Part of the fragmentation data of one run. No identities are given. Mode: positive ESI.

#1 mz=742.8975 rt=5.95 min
136.0760 11
184.0738 66
339.2890 12
347.6890 10
438.1917 12
603.5350 100
604.5430 40
605.5533 71
607.3597 16
626.8425 12
667.0555 10
719.5516 12
739.1702 10
742.9025 25

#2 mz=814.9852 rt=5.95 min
168.0630 12
184.0740 100
185.0760 13
208.0014 12
274.0915 11
275.0914 12
292.0995 19
366.1404 16
628.5391 8
629.5432 15
630.6134 8
631.5648 21
782.1599 8
812.5422 28

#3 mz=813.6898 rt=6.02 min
138.0536 5
184.0725 100
185.0750 8
186.0794 5
205.0963 4
207.9987 26
208.9965 4
229.1551 4
264.2669 7
274.0818 4
366.1381 11
605.5505 7
627.5450 7
631.5694 8

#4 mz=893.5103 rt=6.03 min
229.1548 100
230.1580 20
342.2359 12
357.1783 11
548.5359 12
585.3273 15
629.5567 43
630.5527 26
640.3628 23
785.4171 10
817.4570 12
848.9724 14
849.4592 11
868.5352 18

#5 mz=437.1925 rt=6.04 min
98.9867 6
110.0715 8
136.9292 12
192.8848 6
195.9646 7
221.1435 6
241.9810 7
253.1164 11
257.0303 6
261.0022 9
324.2112 8
331.2101 6
435.2305 7
437.1946 100

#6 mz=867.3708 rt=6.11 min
264.2670 10
415.2076 4
437.1931 11
451.2184 4
453.1660 100
454.1730 25
455.1720 10
521.5077 9
522.5298 5
540.5250 4
603.5335 4
605.5494 10
606.5572 7
607.5677 4

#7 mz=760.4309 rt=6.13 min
184.0752 40
186.0749 23
204.0839 59
274.0934 91
292.1018 45
339.2824 27
366.1360 100
415.2105 31
437.1914 100
438.1942 24
453.1715 28
520.5051 67
577.5148 22
657.2233 27

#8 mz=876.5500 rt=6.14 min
143.1164 8
187.1462 21
264.2658 39
282.2783 56
283.2830 11
300.2922 9
415.2099 10
437.2014 13
444.3289 16
445.3382 11
459.2135 8
462.3419 100
463.3439 28
464.2434 7

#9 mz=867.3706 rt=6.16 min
264.2665 2
415.2062 2
437.1902 5
453.1660 100
454.1710 28
455.1682 11
456.1753 2
605.5444 3

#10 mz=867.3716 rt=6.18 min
184.0717 3
264.2654 5
415.2073 3
437.1890 12
453.1663 100
454.1706 24
455.1699 12
457.2049 4
521.5175 4
522.5212 4
603.5325 5
604.5323 6
605.5498 4
627.5424 3

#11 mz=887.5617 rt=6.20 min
120.0814 12
141.1700 7
283.0169 13
341.3090 32
343.3143 8
366.1351 9
471.2080 8
627.5336 100
628.5391 43
629.5501 25
630.5597 9
760.1700 7
763.4510 7
884.5966 10

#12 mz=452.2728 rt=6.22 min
107.0844 14
109.1007 13
111.0769 6
113.0916 7
124.0142 8
135.1143 16
210.9832 7
219.2109 15
220.2126 6
237.2215 11
311.2567 100
312.2621 18
313.2587 12
415.1874 7

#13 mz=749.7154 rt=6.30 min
136.0737 20
184.0715 28
249.1579 18
274.0963 12
348.1977 13
361.2726 51
363.2962 12
364.2630 14
389.3054 25
392.3016 23
605.5478 100
606.5496 43
607.5496 15
611.5347 11

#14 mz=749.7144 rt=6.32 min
136.0743 25
184.0717 27
277.1553 27
278.1591 10
361.2742 51
362.2766 14
389.3067 22
392.2881 13
605.5471 100
606.5562 67
611.5378 29
746.6175 16
747.6028 10
749.7097 12

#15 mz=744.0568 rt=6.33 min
136.0763 8
184.0728 25
203.1034 5
274.0907 5
314.1559 7
339.2892 13
438.1959 5
485.2315 5
518.3012 5
603.5306 68
604.5366 17
605.5469 100
606.5546 20
607.5590 7

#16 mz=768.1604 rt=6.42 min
184.0732 100
187.1449 25
236.1187 10
264.2682 12
389.3065 9
437.1771 16
456.1753 9
579.5294 11
615.8193 10
627.5345 20
629.5502 20
635.1451 9
766.4844 9
766.5569 9

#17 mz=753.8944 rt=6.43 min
136.0758 65
187.1447 30
283.1288 27
337.2728 33
339.2878 40
343.2007 21
361.2720 100
362.2738 30
363.2859 39
389.3007 44
392.2921 46
437.1903 21
613.5515 36
614.5697 20

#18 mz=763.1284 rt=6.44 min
184.0735 75
187.1479 17
204.0851 58
205.0884 16
264.2654 24
274.0906 100
292.1017 28
366.1402 71
520.5034 29
522.5101 19
577.5082 54
578.5212 26
579.5314 33
619.5867 17

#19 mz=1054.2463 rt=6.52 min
339.2874 7
358.1728 100
359.1737 39
471.2574 13
528.3133 8
584.3230 9
629.3065 6
704.5903 7
704.9033 6
791.5423 7
807.6245 7
897.3657 6
1017.0532 6
1051.1860 7

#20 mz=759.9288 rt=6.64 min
184.0724 61
204.0873 37
264.2641 21
274.0917 100
275.0945 21
292.1023 25
293.1041 18
337.2726 17
339.2889 47
340.2916 19
366.1384 80
520.5099 41
521.5106 19
577.5234 32

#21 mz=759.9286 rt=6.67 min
138.0572 15
168.0656 26
184.0726 75
186.0748 20
204.0863 56
264.2668 17
274.0919 100
292.0992 37
337.2729 18
339.2906 45
366.1403 51
502.4940 18
520.5063 62
577.5125 16

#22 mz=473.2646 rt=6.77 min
95.0877 3
120.9645 8
145.9980 6
176.9906 5
195.0020 6
219.1095 3
227.1293 3
313.2726 22
346.9569 4
353.2684 5
415.2219 11
416.2247 3
433.2310 100
434.2397 5

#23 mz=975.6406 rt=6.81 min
104.1069 4
184.0726 7
264.2647 10
265.2711 5
496.3383 100
497.3424 24
518.3211 5
612.6038 4
630.6143 34
630.6708 4
631.6169 13
632.6191 6
954.7217 4
955.7206 5

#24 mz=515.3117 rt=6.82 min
96.0428 5
104.1073 29
146.9828 10
181.0300 4
184.0706 4
195.1019 5
207.0196 4
212.0451 4
223.1334 4
313.2746 6
328.2891 5
459.2451 100
460.2486 15
478.3318 4

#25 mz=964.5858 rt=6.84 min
184.0721 12
220.0990 7
339.2883 100
340.2931 41
341.2953 12
397.6913 6
480.3051 52
481.3076 11
523.3571 7
544.3386 11
545.3543 9
626.5854 6
628.5281 8
717.0601 7

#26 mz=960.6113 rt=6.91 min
216.0633 5
339.2872 41
340.2925 9
419.2560 6
462.2941 24
463.2995 6
480.3063 100
481.3112 29
482.3134 4
482.3575 8

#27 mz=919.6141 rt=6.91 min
184.0727 7
264.2653 8
339.2892 25
340.2896 9
397.2680 30
422.2970 22
440.3116 80
441.3141 24
462.2916 16
480.3056 100
481.3114 19
482.3101 8
482.3641 7
504.3346 10

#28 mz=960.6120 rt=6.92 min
216.0589 2
339.2890 35
340.2924 10
419.2559 4
462.2994 22
463.3017 6
480.3078 100
481.3116 32
482.3600 43
483.3649 11
484.3702 3
504.3488 2
522.3547 4

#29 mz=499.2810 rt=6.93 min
104.1058 8
184.0699 18
266.2783 4
339.2922 17
361.2731 7
433.1941 4
441.2390 10
457.1995 4
459.2466 100
460.2512 9
469.7766 4
475.2127 19
476.2190 5
496.3425 7

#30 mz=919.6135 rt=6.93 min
104.1078 8
339.2870 60
340.2957 15
419.2541 11
438.2975 34
439.2981 12
440.3040 9
462.2954 20
480.3067 100
481.3117 29
482.3586 75
483.3610 27
504.3417 8
544.3271 9

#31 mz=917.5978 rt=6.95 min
104.1086 9
266.2798 5
339.2864 33
340.2919 9
438.2975 49
439.2990 11
462.2985 19
480.3088 100
481.3133 21
482.3602 91
483.3618 27
522.3575 7
544.3371 17
655.5624 4

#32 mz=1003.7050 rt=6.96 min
104.1062 6
184.0738 8
438.2928 5
480.3445 5
481.3464 3
482.3568 48
483.3597 19
484.3667 3
522.3541 100
523.3575 32
524.3604 4
544.3334 6
1001.6813 3
1003.7037 16

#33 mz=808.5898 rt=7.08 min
184.0734 100
184.1252 4
185.0727 8
207.9971 20
265.2594 4
337.2733 8
338.2745 6
339.2897 4
361.2784 4
389.3001 5
474.3755 5
605.5659 10
627.5419 6
667.5945 4

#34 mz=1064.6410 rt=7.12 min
173.0214 2
204.0842 9
264.2678 4
310.3126 6
366.1399 4
367.1395 2
446.3024 6
464.3126 100
465.3170 34
466.3197 6
520.4998 11
533.3478 3

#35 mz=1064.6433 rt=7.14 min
86.0963 7
173.0206 6
186.0762 7
204.0868 19
205.0948 4
366.1346 6
446.3035 9
464.3123 100
465.3150 27
466.3264 8
520.5082 25
521.5123 17
682.5713 5
683.5609 4

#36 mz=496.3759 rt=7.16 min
104.1076 70
105.1127 14
125.0001 40
143.0120 12
166.0613 16
171.1149 10
184.0731 100
185.0760 25
195.1821 10
314.2878 11
327.2988 11
353.3056 50
354.3047 17
496.3711 67

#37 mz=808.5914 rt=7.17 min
184.0733 100
185.0732 7
207.9967 11
337.2722 16
338.2780 5
339.2890 4
361.2637 6
389.3055 4
390.3149 3
420.3171 3
446.3445 3
605.5486 7
627.5400 6
808.5947 8

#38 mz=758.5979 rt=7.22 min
184.0734 100
204.0870 14
264.2659 9
265.2493 6
274.0893 10
337.2728 33
339.2849 28
365.3025 9
366.1433 12
420.3207 6
613.5522 7
614.5509 6
616.5803 8
617.5884 6

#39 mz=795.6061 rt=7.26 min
184.0730 100
185.0765 5
267.2664 2
339.2857 2
340.2976 2
605.5452 5
606.5509 30
607.5556 18
608.5578 3
795.6127 2

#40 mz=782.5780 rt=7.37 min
184.0731 100
185.0761 5
337.2728 14
338.2822 5
339.2924 10
361.2723 6
362.2756 5
363.2844 4
389.3044 16
390.3123 9
392.2909 5
446.3389 5
639.5526 6
641.5762 7

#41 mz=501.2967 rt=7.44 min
120.9651 4
145.9986 5
341.3049 18
361.2721 8
362.2813 5
363.2969 4
381.3063 3
443.2494 18
461.2612 100
462.2624 6
477.2256 4
485.3556 4
495.2352 3
496.2441 3

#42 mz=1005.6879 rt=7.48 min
168.0647 6
184.0700 4
341.3119 4
344.3224 4
366.1388 8
482.3222 10
506.3555 4
524.3712 100
525.3707 28
527.3564 4
546.3487 19
607.3892 4
627.5334 5
820.6043 4

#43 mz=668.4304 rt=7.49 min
113.0582 15
138.0564 43
168.0654 100
186.0743 41
204.0856 56
264.2701 29
265.2717 25
366.1386 64
367.1407 15
610.5832 18
628.6049 64
629.5991 34
630.6172 28
631.6794 17

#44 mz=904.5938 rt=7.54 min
163.1495 6
184.0719 78
186.0726 6
203.1777 7
283.0161 13
287.1412 6
341.2997 15
361.2764 9
624.7003 7
627.5320 100
628.5406 18
629.5469 37
630.5458 10
650.3628 6

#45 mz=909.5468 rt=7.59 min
161.1351 11
163.1457 10
184.0720 89
204.0834 11
283.0175 100
400.3444 14
628.5245 16
629.5402 32
631.5547 19
649.5143 28
868.0002 11
906.7290 23
907.7229 11
909.5412 47

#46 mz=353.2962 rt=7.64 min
86.0987 17
123.1167 8
125.0000 10
177.0823 11
184.0720 100
184.1048 6
185.0649 5
224.0953 6
256.2712 6
262.2502 9
264.2662 25
265.2752 6
309.2896 10
321.0736 6

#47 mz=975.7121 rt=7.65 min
104.1068 3
264.2667 12
265.2697 3
508.3727 6
510.2921 3
510.3892 100
511.3942 23
512.3915 5
612.6074 3
614.6155 3
630.6157 17
631.6197 12
632.6275 4
954.7414 3

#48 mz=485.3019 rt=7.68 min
81.0632 4
131.0727 4
140.0708 5
161.1350 3
176.9932 5
223.0947 3
237.1047 3
329.6534 5
364.9677 5
365.3003 5
427.2526 13
445.2670 100
445.3836 4
446.2731 8

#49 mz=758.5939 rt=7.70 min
155.0098 4
184.0725 100
185.0766 13
264.2693 6
265.2492 6
335.3350 4
337.2725 13
339.2859 20
340.2955 5
363.2862 4
364.2932 4
365.2955 3
420.3203 5
577.5212 5

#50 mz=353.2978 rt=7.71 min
86.0938 7
93.0662 7
111.0475 11
124.9976 9
184.0723 100
186.9779 9
251.1539 8
256.2611 12
262.2576 11
264.2666 54
279.2080 9
297.2811 8
340.3281 8
351.1499 15

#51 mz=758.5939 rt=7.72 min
168.0664 4
184.0723 100
185.0750 6
204.0821 4
274.0869 3
314.2788 4
337.2731 12
339.2881 21
363.2841 3
365.3043 3
420.3218 5
577.5200 3
615.5662 4
617.5815 4

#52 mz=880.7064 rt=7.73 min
173.1405 3
184.0735 100
185.0736 5
283.0254 3
339.2845 3
466.3278 4
497.2435 3
603.5340 18
604.5342 10
605.5567 5
625.5321 3
876.6934 4
878.6879 5
880.7159 13

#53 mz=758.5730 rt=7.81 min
184.0724 100
185.0766 5
335.3360 3
337.2740 11
339.2870 11
340.2892 3
363.2894 3
365.3022 3
418.3047 3
420.3221 5
615.5667 3
616.5716 2
617.5813 3

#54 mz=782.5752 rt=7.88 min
135.1184 4
184.0726 100
185.0743 4
337.2729 13
339.2856 6
361.2688 4
363.2861 3
389.3050 12
390.3033 5
392.2914 2
446.3401 3
639.5773 2
641.5803 3
780.5873 2

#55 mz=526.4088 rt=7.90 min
102.0917 10
104.1088 9
123.1179 13
155.0130 5
184.0738 11
185.0773 7
255.2296 41
256.2344 6
312.2888 100
313.2914 13
338.2990 7
341.3064 14
342.3032 6
526.4125 9

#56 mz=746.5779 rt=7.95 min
184.0728 100
185.0769 8
339.2929 3
603.5320 19
604.5386 7
605.5478 30
606.5499 10
607.5568 2

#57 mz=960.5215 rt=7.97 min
120.0810 50
237.1215 100
238.1263 17
441.2056 12
555.2589 13
683.3126 16
684.3115 15
704.2744 12
742.3719 12
782.3653 13
834.4643 14
881.4515 18
930.4980 12
960.5288 14

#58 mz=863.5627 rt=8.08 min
136.0740 8
184.0717 61
185.0773 7
258.1498 7
264.2635 23
265.2703 14
267.2698 11
520.5052 21
601.5185 9
603.5335 100
604.5331 50
605.5497 36
606.5535 12
714.3497 8

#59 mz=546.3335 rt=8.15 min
98.0583 4
138.0544 4
184.0736 4
263.0453 11
319.1071 43
320.1152 9
372.3737 3
375.1693 100
376.1741 21
393.1815 4
431.2362 22
432.2383 11
487.3005 8
488.2971 3

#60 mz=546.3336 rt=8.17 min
137.0965 5
140.1453 4
263.0453 16
319.1070 34
320.1138 9
372.3598 14
375.1707 100
376.1749 25
391.3736 4
431.2395 24
432.2321 8
485.2637 4
487.2901 4
544.3818 4

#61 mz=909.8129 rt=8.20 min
97.0742 18
184.0752 100
185.0756 29
283.0207 80
423.2744 20
426.2236 18
628.5352 58
630.5527 23
630.6048 21
631.5710 23
653.5474 46
906.7309 91
907.7145 53
909.8210 40

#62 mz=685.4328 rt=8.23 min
123.0429 8
124.0729 7
138.0556 12
177.0632 7
184.0719 33
233.1125 7
308.1095 7
341.0307 7
366.1309 7
415.1824 9
510.2732 14
550.3278 7
624.4443 8
685.4299 100

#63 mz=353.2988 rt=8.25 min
109.1004 7
124.9984 11
137.0974 10
175.0251 8
184.0725 100
187.1529 11
203.9937 8
264.2702 11
291.1157 8
293.1805 11
303.1788 14
324.3330 16
335.3012 8
344.2880 9

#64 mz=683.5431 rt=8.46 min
184.0735 40
185.0797 5
237.1058 5
353.2637 100
354.2654 18
355.2675 6
495.2708 22
496.2668 6
551.3207 11
552.3245 6
607.3887 12
608.3871 9
663.4484 7
664.4514 11

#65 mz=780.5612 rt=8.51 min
146.9815 9
184.0731 100
185.0759 6
337.2703 4
361.2736 10
387.2881 9
389.3032 15
390.3068 5
392.2897 4
597.4844 8
598.4893 4
721.4744 8
722.4733 4
780.5516 12

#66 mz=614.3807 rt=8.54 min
138.0557 88
168.0652 36
186.0760 48
204.0862 51
264.2670 100
265.2733 20
282.2713 11
366.1375 25
490.4923 10
502.4983 20
504.5226 12
520.5057 62
521.5104 35
522.5087 12

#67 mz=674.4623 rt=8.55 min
184.0714 100
219.1708 10
267.1209 50
313.2797 6
323.1845 50
324.1868 7
380.2542 5
415.1740 16
416.1762 6
433.1874 12
471.2365 15
489.2463 9
527.2997 14
528.2990 6

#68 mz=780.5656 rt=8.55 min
146.9807 4
184.0728 100
185.0743 3
337.2725 2
361.2727 6
363.2867 3
387.2855 7
389.3031 13
575.5040 2
597.4830 8
637.5522 3
641.5837 2
721.4772 4
722.4841 3

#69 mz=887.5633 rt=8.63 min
184.0732 38
185.0787 14
264.2706 18
269.2210 6
283.0170 17
341.3043 41
342.3065 17
345.2805 6
548.5398 33
549.5436 9
627.5319 100
628.5392 33
629.5481 38
630.5536 8

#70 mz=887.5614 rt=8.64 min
184.0722 39
203.1827 6
264.2661 8
283.0125 7
284.0240 5
341.3051 31
342.3120 5
530.5275 5
548.5391 17
627.5325 100
628.5349 29
629.5484 32
630.5489 14
872.6510 9

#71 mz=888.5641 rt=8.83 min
184.0732 55
185.0730 10
203.1787 9
264.2683 19
265.2723 10
341.3030 24
548.5466 24
627.5335 100
628.5338 60
629.5505 63
630.5602 12
631.5690 15
872.6464 18
873.6546 9

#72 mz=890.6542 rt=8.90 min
184.0738 41
262.0496 23
264.2682 25
341.3030 60
342.3111 18
361.2685 15
548.5391 83
549.5475 23
627.5317 100
628.5377 52
629.5457 70
630.5485 34
631.5594 17
872.6679 23

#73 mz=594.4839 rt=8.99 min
86.0970 13
104.1062 100
124.9979 9
184.0726 65
185.0770 4
198.1780 5
235.1286 4
310.3112 4
313.2763 4
335.2207 4
337.1801 4
359.1554 4
368.2874 5
594.4802 76

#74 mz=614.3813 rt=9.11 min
126.0534 23
138.0546 86
139.0599 16
168.0647 48
204.0877 83
252.2652 16
264.2690 100
265.2702 27
282.2757 17
366.1360 44
502.4903 23
520.5069 76
521.5133 43
558.4028 16

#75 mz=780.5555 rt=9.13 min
146.9810 7
184.0727 100
185.0770 2
361.2729 5
387.2866 4
389.3030 8
390.3033 3
392.2875 2
577.5157 2
597.4822 3
599.4989 6
721.4747 5
723.4916 5
780.5492 7

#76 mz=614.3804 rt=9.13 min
138.0553 59
139.0600 9
168.0634 30
186.0735 28
204.0845 40
264.2677 100
265.2698 19
282.2831 11
366.1314 12
502.4951 10
503.5101 7
520.5029 33
521.5152 12
557.3854 10

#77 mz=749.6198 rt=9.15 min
184.0729 100
185.0758 13
186.0773 3
203.1788 3
361.2727 28
362.2755 5
389.3051 5
392.2906 7
605.5466 26
606.5521 19
607.5536 4
611.5363 3
746.5965 4
747.5995 3

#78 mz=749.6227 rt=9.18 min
184.0724 100
185.0759 14
186.0771 3
307.2998 4
361.2721 27
362.2777 2
389.3026 3
392.2888 6
605.5483 25
606.5530 19
607.5597 4
611.5382 3
746.5989 4
747.5988 3

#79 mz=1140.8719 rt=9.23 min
184.0709 36
215.1350 13
734.5956 18
757.5394 20
758.5779 11
760.5834 47
761.5906 12
780.5439 26
781.5553 18
782.5645 100
783.5648 39
784.5856 13
786.5917 12
789.5447 11

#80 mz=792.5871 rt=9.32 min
184.0731 100
185.0747 8
186.0778 3
605.5497 28
606.5519 14
607.5573 3
733.5170 2
788.6117 3
789.6183 3
792.5892 4

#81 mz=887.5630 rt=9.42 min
184.0721 100
185.0759 39
186.0775 13
341.3099 15
342.3051 15
548.5470 37
603.5288 13
627.5358 47
628.5325 15
629.5386 13
632.5701 12
872.6375 12
883.7335 19
884.7576 19

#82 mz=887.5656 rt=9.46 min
149.0276 9
161.1014 9
175.1273 10
184.0723 100
185.0714 18
215.1542 11
264.2688 11
282.2794 16
341.3052 34
342.3105 10
531.5163 8
627.5284 34
628.5366 54
883.7309 10

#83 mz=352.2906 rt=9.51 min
86.0958 8
87.0983 2
107.0854 2
109.1000 2
123.0809 2
125.0007 16
184.0726 100
185.0806 4
250.1510 3
256.2558 3
257.1677 2
264.2668 83
265.2423 3
265.2696 17

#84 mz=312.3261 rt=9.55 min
102.0901 5
116.1091 16
130.1192 7
131.1220 6
142.1190 7
165.0623 5
208.1481 5
219.1341 7
312.3271 100

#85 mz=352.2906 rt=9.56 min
82.0677 2
124.9999 6
184.0725 100
185.0767 3
256.2632 3
264.2669 78
265.2675 12

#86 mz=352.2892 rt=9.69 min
82.0651 4
86.0961 7
95.0846 3
125.0002 10
184.0727 100
185.0800 4
264.2675 83
265.2702 14
266.2739 2

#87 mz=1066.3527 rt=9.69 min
184.0757 39
349.3047 7
605.5327 8
703.5740 100
704.5726 52
725.5573 43
726.5560 40
727.5591 12
756.5319 16
782.5597 15
808.5883 13
809.5845 8
810.5746 8
847.6243 8

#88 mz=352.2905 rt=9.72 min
86.0968 3
104.1061 3
124.9996 11
184.0730 100
185.0752 4
256.2599 3
264.2669 84
265.2722 12

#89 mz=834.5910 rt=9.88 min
184.0726 100
185.0776 5
236.2354 10
237.2380 3
264.2664 14
361.2752 7
389.3036 3
474.4648 7
492.4757 35
493.4789 9
816.5812 7
830.6931 4
831.7018 5
832.5784 10

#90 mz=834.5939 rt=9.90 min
146.9832 4
184.0724 100
185.0759 12
236.2391 13
264.2675 19
265.2706 6
474.4598 8
492.4754 36
493.4786 16
816.5866 6
817.5845 6
831.7006 5
832.5822 6
834.5964 4

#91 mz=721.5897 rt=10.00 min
93.0701 3
184.0725 100
185.0802 8
203.1772 4
269.2271 4
279.2653 3
361.2721 35
362.2784 3
364.2604 10
542.4890 23
577.5175 4
578.5203 4
583.5086 4
666.4854 22

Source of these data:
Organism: Homo sapiens
Acquired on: maXis
This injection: clinical group: cystic fibrosis; material: sputum; method: Bruker maXis Impact II, C18 reversed-phase LC-MS/MS; extract: ethyl acetate and methanol
Dataset: Longitudinal CF Sputum Samples
Accession: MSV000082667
